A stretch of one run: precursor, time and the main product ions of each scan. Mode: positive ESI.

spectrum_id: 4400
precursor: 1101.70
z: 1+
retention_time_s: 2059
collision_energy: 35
msms:
  665.25: 100.0
  1043.38: 39.4
  647.31: 23.6
  666.34: 19.7
  1083.48: 19.4
  892.33: 12.3
  485.22: 11.7
  1084.64: 11.3
  486.31: 10.7
  607.27: 8.4

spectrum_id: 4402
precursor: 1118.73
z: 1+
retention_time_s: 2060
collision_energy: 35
msms:
  1101.50: 100.0
  1097.65: 66.4
  1099.91: 64.4
  1098.65: 31.6
  1065.43: 30.9
  1086.98: 26.7
  888.92: 26.6
  810.68: 24.9
  1100.84: 24.0
  1076.61: 22.5

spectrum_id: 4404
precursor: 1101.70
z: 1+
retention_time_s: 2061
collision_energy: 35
msms:
  665.26: 100.0
  1043.39: 34.7
  1083.56: 22.8
  647.26: 19.4
  666.22: 17.1
  485.29: 14.5
  892.43: 11.9
  1084.56: 10.6
  486.30: 10.1
  607.38: 8.6

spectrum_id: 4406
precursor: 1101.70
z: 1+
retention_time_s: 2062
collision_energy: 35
msms:
  665.28: 100.0
  1043.37: 37.1
  666.32: 22.6
  647.31: 19.0
  1083.64: 18.4
  1084.64: 12.6
  892.37: 11.9
  485.27: 10.4
  486.24: 7.6
  607.24: 7.5

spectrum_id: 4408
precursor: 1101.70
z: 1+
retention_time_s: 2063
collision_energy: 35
msms:
  665.23: 100.0
  1043.39: 36.2
  666.32: 29.2
  1083.55: 26.3
  647.26: 25.0
  1084.65: 14.6
  485.23: 14.4
  892.21: 11.6
  607.32: 11.0
  486.14: 9.7

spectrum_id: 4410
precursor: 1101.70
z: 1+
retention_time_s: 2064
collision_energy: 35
msms:
  665.22: 100.0
  1043.39: 34.5
  1083.60: 33.9
  647.25: 26.7
  666.34: 26.4
  485.34: 13.1
  892.30: 12.1
  1084.65: 10.2
  607.23: 9.2
  486.35: 8.7

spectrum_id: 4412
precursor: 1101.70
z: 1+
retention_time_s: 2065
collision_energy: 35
msms:
  665.26: 100.0
  1043.40: 34.0
  666.34: 31.0
  1083.66: 23.1
  647.28: 19.5
  485.23: 14.1
  607.25: 12.8
  892.43: 11.9
  1082.91: 10.8
  486.19: 10.4

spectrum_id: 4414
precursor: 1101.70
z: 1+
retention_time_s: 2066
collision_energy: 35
msms:
  665.23: 100.0
  1043.40: 28.6
  647.28: 24.0
  666.35: 20.0
  1083.60: 19.4
  892.35: 14.5
  607.32: 13.0
  485.36: 12.9
  1084.58: 11.7
  486.33: 10.1

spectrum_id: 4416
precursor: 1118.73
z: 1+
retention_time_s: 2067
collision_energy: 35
msms:
  1101.48: 100.0
  1099.51: 36.1
  1098.49: 32.3
  1100.53: 30.6
  1043.78: 21.4
  1070.53: 19.3
  1088.55: 18.6
  883.78: 17.6
  1000.76: 16.8
  1031.29: 16.4

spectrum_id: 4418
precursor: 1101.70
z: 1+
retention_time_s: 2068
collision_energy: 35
msms:
  665.23: 100.0
  1043.40: 31.3
  666.30: 24.6
  1083.57: 23.7
  647.30: 21.3
  892.37: 13.5
  485.30: 11.7
  1084.62: 11.6
  607.39: 11.3
  486.28: 10.3

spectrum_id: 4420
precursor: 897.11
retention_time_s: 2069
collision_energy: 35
msms:
  877.29: 100.0
  878.38: 96.4
  881.00: 50.6
  789.94: 45.9
  879.33: 44.5
  849.80: 36.7
  850.86: 36.2
  826.28: 35.1
  840.35: 32.7
  860.84: 29.6

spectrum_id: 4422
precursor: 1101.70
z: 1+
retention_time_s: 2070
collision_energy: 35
msms:
  665.25: 100.0
  1043.39: 33.1
  647.31: 23.5
  1083.54: 21.6
  666.22: 20.5
  892.36: 15.7
  485.26: 12.3
  1084.60: 9.4
  1044.51: 8.8
  486.27: 8.3

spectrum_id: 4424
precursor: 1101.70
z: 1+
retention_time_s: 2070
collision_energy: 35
msms:
  665.27: 100.0
  1043.41: 32.2
  666.26: 24.9
  647.26: 22.8
  1083.55: 20.0
  485.33: 13.9
  892.52: 12.8
  1084.67: 10.5
  607.31: 9.3
  1044.66: 8.0

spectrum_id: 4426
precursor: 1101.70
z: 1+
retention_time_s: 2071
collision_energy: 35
msms:
  665.27: 100.0
  1043.41: 34.6
  666.33: 25.5
  647.31: 24.6
  1083.57: 21.7
  892.34: 14.8
  485.30: 13.9
  607.28: 10.1
  1084.65: 9.9
  486.31: 8.9

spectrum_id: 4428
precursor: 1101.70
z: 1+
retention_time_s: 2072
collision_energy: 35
msms:
  665.26: 100.0
  1043.40: 29.3
  1083.54: 29.0
  666.38: 21.2
  647.31: 18.8
  485.30: 16.4
  1084.62: 12.0
  892.42: 11.5
  1044.43: 10.6
  486.31: 9.6

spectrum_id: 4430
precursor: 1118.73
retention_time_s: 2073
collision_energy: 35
msms:
  1101.49: 100.0
  1099.00: 64.5
  1100.18: 43.2
  1058.01: 24.0
  1102.51: 23.4
  1040.00: 22.1
  875.49: 19.4
  1084.38: 18.8
  1022.97: 18.8
  1083.35: 17.7

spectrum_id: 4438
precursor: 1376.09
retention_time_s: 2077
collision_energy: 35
msms:
  1333.75: 100.0
  1305.61: 75.3
  1354.16: 54.0
  1263.63: 46.4
  1297.22: 45.1
  1197.83: 44.6
  1328.84: 42.8
  1159.85: 34.4
  1260.90: 32.4
  921.17: 28.2

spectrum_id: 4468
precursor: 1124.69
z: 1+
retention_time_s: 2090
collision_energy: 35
msms:
  1065.61: 100.0
  1066.66: 55.9
  1105.69: 24.8
  1067.62: 20.4
  1106.68: 14.0
  994.58: 8.1
  995.53: 4.1
  1107.69: 3.8
  1095.55: 3.3
  1037.60: 2.8

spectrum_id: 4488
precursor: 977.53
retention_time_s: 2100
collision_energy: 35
msms:
  959.34: 100.0
  954.17: 84.2
  958.25: 67.5
  957.19: 63.7
  948.36: 44.0
  885.52: 36.8
  960.49: 34.1
  931.43: 31.6
  817.22: 31.0
  813.22: 28.9

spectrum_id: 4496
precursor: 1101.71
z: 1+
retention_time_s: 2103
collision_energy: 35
msms:
  665.24: 100.0
  1043.40: 34.5
  666.37: 32.0
  1083.55: 27.8
  647.29: 21.5
  892.30: 17.3
  1084.63: 14.1
  485.29: 12.6
  607.27: 12.5
  486.31: 12.5

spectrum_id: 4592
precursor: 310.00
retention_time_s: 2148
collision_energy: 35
msms:
  281.96: 100.0
  246.08: 65.0
  267.92: 64.2
  244.05: 34.0
  245.04: 24.1
  204.07: 21.4
  247.07: 17.7
  202.16: 17.0
  281.08: 15.7
  283.01: 9.7

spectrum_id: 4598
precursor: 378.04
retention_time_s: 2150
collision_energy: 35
msms:
  309.99: 100.0
  309.18: 22.6
  311.07: 12.0
  308.00: 8.1

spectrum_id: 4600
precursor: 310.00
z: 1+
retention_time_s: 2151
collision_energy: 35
msms:
  281.98: 100.0
  267.91: 65.5
  246.05: 54.2
  244.03: 35.9
  245.10: 24.1
  203.98: 21.6
  247.13: 18.4
  281.06: 14.9
  202.03: 12.7
  283.08: 10.9

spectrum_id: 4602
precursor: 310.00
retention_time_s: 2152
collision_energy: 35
msms:
  281.97: 100.0
  246.07: 69.3
  267.92: 59.6
  244.04: 35.5
  204.02: 22.5
  245.06: 20.8
  247.04: 18.4
  201.97: 15.9
  281.01: 15.3
  267.14: 11.3

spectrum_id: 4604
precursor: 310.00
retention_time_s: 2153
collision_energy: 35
msms:
  282.02: 100.0
  246.04: 65.4
  267.94: 61.9
  244.04: 36.5
  204.07: 24.9
  245.03: 24.1
  247.05: 18.9
  281.19: 18.5
  202.00: 16.0
  283.10: 12.5

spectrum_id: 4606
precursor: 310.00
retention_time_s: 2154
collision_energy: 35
msms:
  282.00: 100.0
  267.99: 60.7
  246.08: 58.5
  244.05: 34.2
  204.01: 21.9
  245.09: 21.1
  247.20: 17.3
  281.02: 17.1
  201.96: 11.8
  209.11: 10.2

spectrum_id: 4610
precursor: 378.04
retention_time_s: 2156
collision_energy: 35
msms:
  310.01: 100.0
  309.19: 20.2
  311.08: 11.6
  307.93: 9.8

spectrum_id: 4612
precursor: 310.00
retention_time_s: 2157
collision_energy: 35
msms:
  282.03: 100.0
  246.05: 67.2
  267.97: 51.4
  244.07: 34.3
  204.06: 20.1
  245.07: 19.2
  247.14: 16.9
  281.14: 14.8
  202.10: 12.9
  267.24: 12.6

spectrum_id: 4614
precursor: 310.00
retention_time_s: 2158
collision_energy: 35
msms:
  282.00: 100.0
  267.89: 70.6
  246.06: 64.5
  244.02: 32.6
  281.16: 23.3
  203.99: 21.2
  245.09: 20.3
  247.14: 19.9
  202.06: 15.0
  266.98: 10.4

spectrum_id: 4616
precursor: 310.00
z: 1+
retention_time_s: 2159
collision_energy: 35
msms:
  281.98: 100.0
  246.11: 66.4
  267.92: 60.0
  244.05: 31.2
  204.03: 21.9
  245.11: 18.7
  247.16: 16.7
  280.96: 13.7
  202.09: 12.0
  282.99: 11.7

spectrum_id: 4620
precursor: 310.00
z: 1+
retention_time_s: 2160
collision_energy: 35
msms:
  282.01: 100.0
  267.96: 67.1
  246.06: 61.4
  244.03: 43.4
  245.08: 22.2
  204.08: 21.9
  247.13: 20.0
  281.16: 15.8
  202.02: 13.7
  283.10: 11.3

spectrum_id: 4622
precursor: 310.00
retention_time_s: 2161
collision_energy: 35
msms:
  282.05: 100.0
  246.01: 65.8
  267.99: 56.9
  244.01: 36.3
  245.08: 19.9
  204.08: 19.9
  247.12: 18.7
  281.13: 14.7
  202.09: 12.4
  283.08: 10.7

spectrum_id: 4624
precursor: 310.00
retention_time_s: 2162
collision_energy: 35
msms:
  282.00: 100.0
  246.16: 61.4
  267.94: 56.8
  244.09: 37.5
  245.07: 22.5
  204.06: 20.3
  281.06: 17.9
  202.02: 14.9
  247.15: 14.8
  283.12: 12.4

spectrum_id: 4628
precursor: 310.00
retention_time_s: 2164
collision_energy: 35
msms:
  282.03: 100.0
  246.06: 68.5
  267.94: 58.1
  244.04: 32.3
  245.04: 21.7
  204.09: 21.5
  281.25: 18.5
  247.02: 16.1
  202.08: 14.4
  209.11: 11.9

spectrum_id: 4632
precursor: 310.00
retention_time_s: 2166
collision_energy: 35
msms:
  282.05: 100.0
  246.05: 70.6
  267.92: 67.1
  244.12: 40.5
  245.09: 22.9
  204.08: 20.6
  247.14: 17.2
  201.99: 13.8
  280.97: 13.2
  283.08: 11.5

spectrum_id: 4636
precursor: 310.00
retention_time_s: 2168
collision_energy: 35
msms:
  281.99: 100.0
  267.91: 69.7
  246.10: 58.2
  244.09: 32.1
  204.09: 24.7
  245.15: 24.3
  281.17: 19.4
  247.09: 16.7
  202.01: 12.7
  283.13: 10.1

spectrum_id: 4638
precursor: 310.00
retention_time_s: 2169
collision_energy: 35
msms:
  281.99: 100.0
  246.03: 78.0
  267.92: 71.2
  244.03: 41.0
  245.08: 25.5
  247.05: 23.8
  203.96: 23.4
  281.28: 22.9
  202.02: 13.1
  282.98: 13.0

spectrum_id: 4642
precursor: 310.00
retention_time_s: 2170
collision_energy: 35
msms:
  282.07: 100.0
  246.10: 70.6
  267.92: 63.3
  244.09: 34.2
  204.09: 20.4
  247.13: 18.9
  245.08: 17.4
  280.99: 12.2
  283.03: 11.8
  291.14: 11.1

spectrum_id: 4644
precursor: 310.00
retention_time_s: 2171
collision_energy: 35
msms:
  282.04: 100.0
  246.03: 64.4
  267.96: 56.6
  244.02: 35.5
  245.06: 25.4
  204.01: 21.2
  281.10: 16.3
  247.02: 12.9
  202.07: 11.4
  283.11: 10.7

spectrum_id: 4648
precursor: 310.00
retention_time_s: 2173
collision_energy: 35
msms:
  282.02: 100.0
  246.02: 62.7
  267.95: 60.8
  244.03: 41.1
  203.99: 24.3
  245.03: 24.0
  247.07: 16.2
  283.11: 14.7
  281.02: 13.4
  202.02: 12.8

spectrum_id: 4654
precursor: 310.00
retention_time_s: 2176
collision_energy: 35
msms:
  282.04: 100.0
  267.97: 63.3
  246.17: 61.5
  244.04: 37.4
  204.04: 21.9
  245.07: 21.1
  247.19: 15.3
  281.10: 14.8
  202.06: 13.3
  283.02: 11.6

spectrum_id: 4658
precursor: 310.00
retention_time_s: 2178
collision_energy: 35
msms:
  282.02: 100.0
  246.06: 67.9
  267.97: 61.7
  244.05: 41.1
  281.23: 23.0
  245.08: 22.4
  247.04: 21.9
  204.06: 21.0
  202.01: 14.4
  267.15: 9.5

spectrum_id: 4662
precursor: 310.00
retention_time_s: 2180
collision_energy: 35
msms:
  282.00: 100.0
  267.86: 78.2
  246.10: 70.1
  244.09: 38.7
  245.18: 29.4
  204.08: 21.4
  247.20: 21.4
  281.20: 15.5
  202.03: 14.2
  283.10: 11.8

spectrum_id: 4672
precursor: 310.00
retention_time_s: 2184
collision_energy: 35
msms:
  282.04: 100.0
  246.05: 67.0
  267.95: 52.8
  244.04: 34.4
  203.96: 20.8
  245.07: 18.1
  247.05: 17.5
  281.11: 15.9
  283.11: 14.3
  202.06: 13.1

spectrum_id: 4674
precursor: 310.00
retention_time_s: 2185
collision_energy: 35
msms:
  282.00: 100.0
  267.93: 59.2
  246.09: 59.1
  244.07: 33.3
  204.08: 20.2
  245.09: 20.1
  247.17: 16.4
  281.15: 14.9
  283.11: 12.3
  291.18: 10.7

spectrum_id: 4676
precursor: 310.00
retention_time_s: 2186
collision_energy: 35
msms:
  281.96: 100.0
  246.03: 58.7
  268.02: 52.1
  244.08: 32.5
  204.09: 22.4
  245.12: 18.0
  247.13: 17.0
  280.98: 14.5
  202.09: 13.0
  283.02: 11.6

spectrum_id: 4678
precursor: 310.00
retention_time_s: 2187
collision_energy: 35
msms:
  281.99: 100.0
  246.07: 66.8
  267.91: 64.4
  244.04: 42.7
  245.04: 24.8
  204.02: 24.5
  281.18: 20.5
  247.18: 14.5
  202.03: 12.1
  283.09: 10.5

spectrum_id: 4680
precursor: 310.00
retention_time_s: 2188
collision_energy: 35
msms:
  282.00: 100.0
  267.99: 66.9
  246.02: 59.1
  244.02: 39.4
  245.09: 27.1
  204.02: 20.3
  247.03: 18.7
  281.15: 17.5
  291.19: 14.0
  202.05: 12.2

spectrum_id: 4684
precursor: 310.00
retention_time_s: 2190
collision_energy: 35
msms:
  281.99: 100.0
  267.94: 61.6
  246.00: 59.1
  244.01: 32.1
  245.04: 25.1
  204.00: 20.7
  281.16: 19.8
  247.15: 16.6
  283.07: 13.3
  201.94: 10.6

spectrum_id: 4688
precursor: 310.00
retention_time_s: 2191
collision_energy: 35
msms:
  281.98: 100.0
  267.93: 71.7
  246.07: 62.0
  244.07: 36.2
  245.12: 24.6
  281.22: 21.1
  204.07: 19.3
  247.16: 16.7
  202.05: 14.5
  291.08: 13.2

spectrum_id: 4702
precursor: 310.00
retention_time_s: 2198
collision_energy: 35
msms:
  282.00: 100.0
  246.03: 72.8
  267.97: 52.9
  244.02: 35.8
  245.05: 18.6
  204.00: 18.2
  247.11: 15.8
  202.01: 12.8
  281.02: 12.4
  283.06: 12.3

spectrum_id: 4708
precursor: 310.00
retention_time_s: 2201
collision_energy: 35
msms:
  282.01: 100.0
  246.05: 72.6
  267.98: 61.2
  244.04: 46.7
  245.04: 26.8
  204.03: 22.6
  247.05: 20.9
  281.13: 17.7
  202.00: 15.7
  283.07: 13.2

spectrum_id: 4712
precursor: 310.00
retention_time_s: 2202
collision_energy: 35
msms:
  281.97: 100.0
  267.91: 64.7
  246.06: 63.9
  244.14: 29.9
  245.06: 22.8
  204.09: 20.8
  281.01: 19.4
  247.06: 18.7
  202.08: 14.2
  283.04: 13.5

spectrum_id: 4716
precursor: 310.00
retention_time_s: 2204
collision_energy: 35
msms:
  282.00: 100.0
  246.12: 63.2
  267.91: 57.2
  244.06: 45.4
  204.11: 25.9
  245.14: 24.5
  247.11: 21.6
  281.03: 19.2
  202.00: 14.0
  291.19: 13.1

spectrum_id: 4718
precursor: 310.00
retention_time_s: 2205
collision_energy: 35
msms:
  281.98: 100.0
  246.09: 55.1
  267.92: 49.4
  244.07: 27.1
  204.10: 18.8
  245.05: 18.8
  202.05: 13.7
  282.94: 13.2
  247.16: 12.2
  281.00: 11.5

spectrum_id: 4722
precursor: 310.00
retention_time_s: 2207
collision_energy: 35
msms:
  281.94: 100.0
  246.05: 66.5
  267.92: 64.2
  244.05: 32.9
  204.09: 23.9
  245.07: 22.7
  247.10: 17.6
  280.97: 15.9
  202.14: 12.3
  283.00: 9.9

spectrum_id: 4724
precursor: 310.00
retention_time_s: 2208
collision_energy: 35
msms:
  282.00: 100.0
  246.03: 64.6
  268.00: 64.5
  244.06: 44.9
  245.05: 22.3
  203.99: 19.4
  202.09: 16.4
  247.11: 16.1
  281.20: 16.0
  267.27: 13.7

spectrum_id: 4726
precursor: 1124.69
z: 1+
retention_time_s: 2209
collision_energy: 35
msms:
  1065.57: 100.0
  1066.64: 64.0
  1105.59: 23.3
  1067.60: 19.2
  1106.62: 15.4
  994.66: 6.4
  1107.60: 6.2
  1037.51: 3.1
  863.36: 2.7
  995.68: 2.7

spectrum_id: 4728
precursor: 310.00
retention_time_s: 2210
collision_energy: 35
msms:
  282.01: 100.0
  267.94: 70.2
  246.01: 60.7
  244.03: 34.7
  245.02: 23.7
  204.08: 21.0
  281.03: 14.6
  247.13: 14.5
  202.01: 13.9
  291.20: 13.6

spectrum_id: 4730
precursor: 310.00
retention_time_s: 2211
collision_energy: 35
msms:
  282.00: 100.0
  267.92: 66.7
  246.07: 59.9
  244.06: 39.0
  245.06: 20.5
  204.09: 19.2
  247.15: 16.6
  280.94: 15.0
  202.08: 14.7
  283.09: 13.7

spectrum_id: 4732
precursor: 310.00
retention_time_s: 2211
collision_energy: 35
msms:
  281.97: 100.0
  246.09: 69.0
  267.90: 65.6
  244.10: 49.5
  245.16: 28.0
  204.02: 27.0
  281.20: 23.3
  202.12: 20.7
  247.17: 17.9
  280.03: 15.8

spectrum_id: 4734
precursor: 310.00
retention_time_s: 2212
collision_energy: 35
msms:
  282.00: 100.0
  246.08: 70.1
  267.91: 64.2
  244.05: 40.6
  203.99: 29.5
  281.22: 25.7
  245.18: 23.7
  247.07: 17.7
  202.02: 14.2
  283.06: 12.9

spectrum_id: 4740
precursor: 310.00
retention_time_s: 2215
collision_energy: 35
msms:
  282.00: 100.0
  246.05: 66.2
  267.95: 61.1
  244.05: 35.8
  203.99: 21.1
  245.06: 18.7
  247.09: 17.4
  281.01: 13.7
  283.04: 12.2
  201.99: 12.0

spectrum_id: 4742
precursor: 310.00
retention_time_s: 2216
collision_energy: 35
msms:
  282.01: 100.0
  246.04: 68.6
  268.00: 58.3
  244.01: 36.7
  204.02: 22.1
  245.04: 19.2
  247.12: 18.8
  281.15: 16.8
  202.00: 14.4
  209.11: 11.8

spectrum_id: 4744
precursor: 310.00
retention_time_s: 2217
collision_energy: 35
msms:
  281.98: 100.0
  246.05: 75.5
  267.92: 69.9
  244.02: 39.8
  281.19: 24.0
  204.14: 22.7
  245.06: 21.3
  247.08: 17.9
  267.14: 12.6
  202.08: 12.2

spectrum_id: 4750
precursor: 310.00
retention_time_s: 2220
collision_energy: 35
msms:
  282.02: 100.0
  267.86: 65.6
  246.04: 60.6
  244.03: 36.5
  203.97: 21.3
  245.06: 21.3
  247.12: 15.3
  201.97: 12.4
  281.04: 12.3
  209.20: 10.1

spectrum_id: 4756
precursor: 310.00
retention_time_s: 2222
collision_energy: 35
msms:
  282.01: 100.0
  246.07: 68.3
  267.91: 59.3
  244.10: 38.2
  204.05: 26.1
  245.19: 23.6
  281.20: 21.8
  247.04: 19.0
  283.10: 12.7
  291.22: 12.5

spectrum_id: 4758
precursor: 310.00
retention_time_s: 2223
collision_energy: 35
msms:
  282.01: 100.0
  246.02: 64.6
  267.96: 55.5
  244.03: 35.0
  247.05: 22.3
  245.05: 19.5
  204.00: 18.8
  283.10: 14.7
  202.01: 14.7
  281.02: 14.0

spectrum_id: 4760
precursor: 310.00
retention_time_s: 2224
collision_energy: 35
msms:
  282.03: 100.0
  246.06: 64.2
  267.95: 56.6
  244.10: 36.1
  204.01: 23.7
  245.08: 20.1
  247.16: 19.8
  281.03: 13.1
  283.10: 12.9
  291.07: 11.5

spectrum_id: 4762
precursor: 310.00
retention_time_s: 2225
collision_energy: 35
msms:
  282.03: 100.0
  246.08: 63.3
  267.98: 56.2
  244.08: 36.4
  245.12: 27.2
  204.11: 23.2
  281.19: 20.5
  247.04: 17.5
  202.05: 14.3
  267.30: 14.3

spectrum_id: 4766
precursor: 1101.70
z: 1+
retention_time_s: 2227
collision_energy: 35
msms:
  665.28: 100.0
  1043.33: 34.5
  1083.47: 24.8
  666.35: 23.4
  485.30: 16.1
  647.26: 15.5
  892.36: 14.9
  486.33: 12.3
  1084.60: 11.9
  607.36: 9.6

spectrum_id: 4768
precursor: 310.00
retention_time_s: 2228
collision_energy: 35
msms:
  281.98: 100.0
  246.09: 59.3
  267.90: 54.5
  244.02: 27.1
  245.05: 19.6
  204.02: 16.7
  247.15: 13.9
  291.13: 12.1
  282.98: 11.9
  202.03: 11.4

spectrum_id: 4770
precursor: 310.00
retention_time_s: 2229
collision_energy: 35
msms:
  281.97: 100.0
  267.90: 69.0
  246.09: 68.2
  244.05: 36.7
  245.20: 28.5
  204.10: 20.8
  247.06: 20.8
  281.25: 20.1
  202.08: 14.7
  291.14: 11.9

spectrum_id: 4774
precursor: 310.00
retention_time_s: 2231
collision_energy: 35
msms:
  281.99: 100.0
  267.92: 58.4
  246.06: 56.5
  244.01: 33.9
  204.00: 26.2
  245.07: 21.2
  247.15: 16.4
  202.05: 11.3
  281.03: 11.2
  291.25: 10.7

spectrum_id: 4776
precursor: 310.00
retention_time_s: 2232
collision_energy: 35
msms:
  282.02: 100.0
  246.05: 71.2
  267.98: 59.4
  244.03: 33.4
  245.09: 23.4
  204.00: 19.9
  246.99: 19.5
  202.08: 15.3
  281.13: 15.1
  267.21: 11.8

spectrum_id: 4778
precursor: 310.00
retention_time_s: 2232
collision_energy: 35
msms:
  282.01: 100.0
  246.05: 60.6
  268.05: 58.3
  244.02: 32.6
  203.98: 24.2
  245.04: 21.7
  247.04: 18.0
  281.21: 16.3
  291.11: 12.5
  202.01: 12.3

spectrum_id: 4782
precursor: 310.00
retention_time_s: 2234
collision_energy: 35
msms:
  281.98: 100.0
  267.94: 63.4
  246.04: 62.9
  244.04: 35.3
  204.01: 17.4
  245.07: 17.3
  201.98: 14.2
  247.16: 12.9
  280.97: 11.4
  209.17: 9.6

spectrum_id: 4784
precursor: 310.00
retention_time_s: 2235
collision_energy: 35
msms:
  282.00: 100.0
  246.08: 65.4
  267.97: 60.2
  244.08: 34.8
  245.07: 23.0
  203.99: 21.3
  247.14: 16.6
  281.10: 15.3
  202.05: 14.3
  280.01: 9.8

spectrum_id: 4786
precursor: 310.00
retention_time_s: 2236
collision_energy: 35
msms:
  282.02: 100.0
  246.02: 69.0
  267.96: 55.7
  244.06: 35.9
  245.03: 21.2
  247.04: 20.8
  204.06: 18.9
  202.01: 15.2
  281.04: 15.1
  283.05: 12.4

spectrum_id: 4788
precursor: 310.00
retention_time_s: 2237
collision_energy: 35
msms:
  282.02: 100.0
  246.03: 59.5
  267.93: 58.6
  244.03: 33.7
  245.00: 21.0
  203.98: 19.2
  247.07: 15.4
  202.09: 13.8
  281.07: 13.5
  209.12: 9.3

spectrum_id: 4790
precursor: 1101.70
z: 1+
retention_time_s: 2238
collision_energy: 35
msms:
  665.27: 100.0
  666.38: 31.0
  1043.42: 30.0
  1083.46: 27.7
  647.30: 17.2
  1084.51: 15.6
  485.29: 13.5
  892.23: 12.0
  486.24: 11.7
  1044.57: 9.7

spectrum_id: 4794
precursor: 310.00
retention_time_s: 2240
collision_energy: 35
msms:
  281.99: 100.0
  246.09: 67.9
  267.92: 66.1
  244.05: 32.8
  204.02: 24.4
  245.07: 23.5
  247.05: 15.4
  201.99: 13.7
  281.00: 13.6
  283.00: 13.5

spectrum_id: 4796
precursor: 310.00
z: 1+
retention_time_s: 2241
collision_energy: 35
msms:
  281.98: 100.0
  246.06: 62.8
  267.93: 60.5
  244.05: 39.0
  245.06: 24.1
  247.10: 19.4
  281.18: 18.7
  202.01: 17.4
  204.12: 16.7
  283.04: 12.4

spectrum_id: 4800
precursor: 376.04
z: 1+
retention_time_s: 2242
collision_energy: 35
msms:
  307.94: 100.0
  308.96: 12.4

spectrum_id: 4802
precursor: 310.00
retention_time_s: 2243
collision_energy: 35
msms:
  282.01: 100.0
  245.97: 76.0
  267.99: 67.7
  244.01: 38.0
  204.06: 25.8
  244.97: 20.7
  247.02: 17.7
  281.04: 15.9
  283.10: 14.4
  202.00: 13.7

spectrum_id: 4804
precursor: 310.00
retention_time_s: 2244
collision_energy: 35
msms:
  282.00: 100.0
  246.07: 74.6
  267.91: 67.5
  244.06: 36.0
  203.98: 24.1
  245.07: 23.4
  247.05: 18.2
  281.22: 18.2
  202.13: 16.5
  291.06: 13.4

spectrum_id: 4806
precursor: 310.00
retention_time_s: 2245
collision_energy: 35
msms:
  281.94: 100.0
  246.06: 62.1
  267.90: 58.5
  244.03: 35.7
  245.04: 21.1
  204.04: 19.9
  247.09: 15.3
  202.06: 14.0
  282.93: 12.0
  280.94: 11.6

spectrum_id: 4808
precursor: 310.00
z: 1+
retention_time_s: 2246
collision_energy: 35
msms:
  282.00: 100.0
  267.92: 66.9
  246.10: 63.0
  244.04: 36.4
  245.20: 24.2
  204.03: 24.0
  247.11: 14.5
  281.08: 12.1
  283.03: 10.4
  201.95: 10.4

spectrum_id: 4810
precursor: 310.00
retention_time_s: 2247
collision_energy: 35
msms:
  282.03: 100.0
  246.08: 69.1
  268.01: 58.2
  244.08: 34.4
  245.08: 20.8
  204.02: 18.7
  281.15: 17.8
  247.14: 16.6
  202.07: 14.5
  291.13: 13.0

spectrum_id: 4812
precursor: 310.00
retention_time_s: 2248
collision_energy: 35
msms:
  281.99: 100.0
  246.05: 64.4
  267.93: 63.8
  244.01: 38.0
  245.09: 24.4
  204.00: 22.6
  247.06: 20.7
  281.16: 20.6
  283.06: 15.2
  202.09: 14.1

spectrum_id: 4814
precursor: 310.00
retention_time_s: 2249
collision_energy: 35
msms:
  281.95: 100.0
  246.05: 64.5
  267.90: 56.2
  244.11: 37.0
  204.00: 23.1
  245.06: 18.7
  247.06: 15.1
  202.02: 14.8
  282.99: 11.9
  280.99: 11.5

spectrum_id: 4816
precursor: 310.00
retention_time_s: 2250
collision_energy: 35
msms:
  281.97: 100.0
  246.04: 71.0
  267.93: 62.7
  244.06: 33.1
  245.05: 21.4
  204.10: 19.8
  247.07: 16.6
  280.99: 15.8
  283.08: 12.6
  201.99: 11.0

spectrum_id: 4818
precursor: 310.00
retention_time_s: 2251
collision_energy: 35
msms:
  282.05: 100.0
  246.07: 66.0
  267.92: 59.0
  244.07: 36.5
  204.03: 20.9
  245.08: 19.6
  281.14: 19.0
  247.08: 18.7
  202.08: 15.0
  283.11: 13.4

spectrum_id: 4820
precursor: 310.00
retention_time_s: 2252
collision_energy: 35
msms:
  282.04: 100.0
  246.02: 62.5
  267.94: 62.5
  244.03: 39.3
  245.04: 24.2
  204.07: 22.7
  247.01: 16.5
  281.10: 15.7
  291.18: 12.4
  283.09: 10.7

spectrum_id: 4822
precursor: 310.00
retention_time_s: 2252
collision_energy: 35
msms:
  282.01: 100.0
  246.04: 69.5
  267.93: 59.9
  244.04: 37.2
  245.02: 23.4
  203.97: 22.8
  247.11: 18.6
  281.15: 17.6
  201.95: 16.5
  283.07: 11.8

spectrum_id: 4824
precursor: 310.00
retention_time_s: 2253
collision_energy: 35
msms:
  282.01: 100.0
  246.04: 68.6
  267.92: 65.9
  244.05: 40.6
  245.05: 25.8
  203.98: 19.8
  281.18: 18.8
  247.03: 16.0
  202.05: 15.0
  283.02: 11.5

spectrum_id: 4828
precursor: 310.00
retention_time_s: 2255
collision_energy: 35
msms:
  281.98: 100.0
  267.95: 59.6
  246.05: 59.1
  244.03: 35.6
  245.08: 22.6
  204.02: 20.2
  247.12: 16.4
  280.97: 15.2
  202.08: 14.8
  283.09: 12.9

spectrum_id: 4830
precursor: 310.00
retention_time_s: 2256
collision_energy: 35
msms:
  282.04: 100.0
  246.01: 72.5
  267.98: 62.5
  244.07: 32.0
  245.09: 28.0
  281.35: 23.3
  204.04: 23.0
  247.04: 19.7
  202.05: 13.5
  267.25: 12.0

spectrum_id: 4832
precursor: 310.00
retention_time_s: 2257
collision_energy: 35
msms:
  281.97: 100.0
  267.91: 63.3
  246.05: 60.4
  244.04: 30.9
  245.07: 20.7
  204.00: 16.9
  247.07: 15.4
  201.97: 12.0
  283.04: 10.6
  280.99: 10.1

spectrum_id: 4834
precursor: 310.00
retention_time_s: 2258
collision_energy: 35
msms:
  282.02: 100.0
  246.10: 70.3
  267.87: 67.4
  244.02: 36.8
  245.15: 23.3
  204.11: 23.1
  281.22: 18.5
  247.20: 17.5
  202.04: 15.6
  283.08: 11.5

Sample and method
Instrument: LTQ-FT (Thermo Fisher Scientific)
This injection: blank injection
Study: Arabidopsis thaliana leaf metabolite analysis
